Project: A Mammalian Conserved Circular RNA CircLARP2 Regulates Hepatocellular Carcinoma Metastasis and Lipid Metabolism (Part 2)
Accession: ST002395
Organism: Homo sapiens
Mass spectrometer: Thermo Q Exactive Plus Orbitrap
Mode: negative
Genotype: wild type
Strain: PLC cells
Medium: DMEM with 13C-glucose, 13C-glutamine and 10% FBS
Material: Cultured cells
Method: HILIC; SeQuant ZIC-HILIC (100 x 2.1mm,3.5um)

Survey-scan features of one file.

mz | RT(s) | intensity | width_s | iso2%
860.695 | 683 | 1.6e5 | 4 | -
117.919 | 684 | 3.2e5 | 20 | -
927.679 | 684 | 1.8e5 | 5 | 39
129.976 | 684 | 7.9e5 | 4 | -
102.932 | 685 | 1.1e6 | 3 | -
132.868 | 685 | 5.7e5 | 2 | -
116.921 | 687 | 1.0e6 | 2 | -
132.868 | 687 | 6.4e5 | 3 | -
200.859 | 687 | 2.5e5 | 18 | -
160.974 | 687 | 1.6e5 | 9 | -
674.844 | 688 | 2.5e5 | 24 | -
331.000 | 688 | 1.9e5 | 9 | -
222.841 | 690 | 1.7e5 | 12 | -
148.061 | 690 | 5.4e5 | 39 | -
538.869 | 691 | 4.0e5 | 12 | -
284.878 | 691 | 2.0e5 | 19 | -
132.868 | 695 | 7.3e5 | 8 | -
136.863 | 695 | 2.2e5 | 8 | -
116.921 | 696 | 9.2e5 | 1 | -
533.292 | 700 | 8.2e5 | 12 | -
657.889 | 700 | 4.8e5 | 54 | -
669.267 | 700 | 3.1e5 | 10 | -
601.279 | 700 | 2.9e5 | 14 | -
737.254 | 700 | 2.1e5 | 12 | -
116.921 | 701 | 1.0e6 | 3 | -
132.868 | 701 | 7.5e5 | 3 | -
537.900 | 701 | 4.9e5 | 55 | -
636.828 | 701 | 2.1e5 | 7 | -
443.898 | 701 | 1.7e5 | 3 | -
805.242 | 701 | 1.5e5 | 6 | -
706.812 | 701 | 1.5e5 | 6 | -
534.295 | 703 | 2.6e5 | 11 | -
223.798 | 705 | 2.4e5 | 2 | -
116.921 | 705 | 1.1e6 | 6 | -
131.944 | 705 | 7.7e5 | 9 | -
156.981 | 705 | 2.4e5 | 19 | -
104.954 | 707 | 5.0e5 | 8 | -
694.636 | 707 | 2.2e5 | 4 | 61
712.696 | 707 | 1.9e5 | 3 | -
710.689 | 707 | 1.8e5 | 4 | -
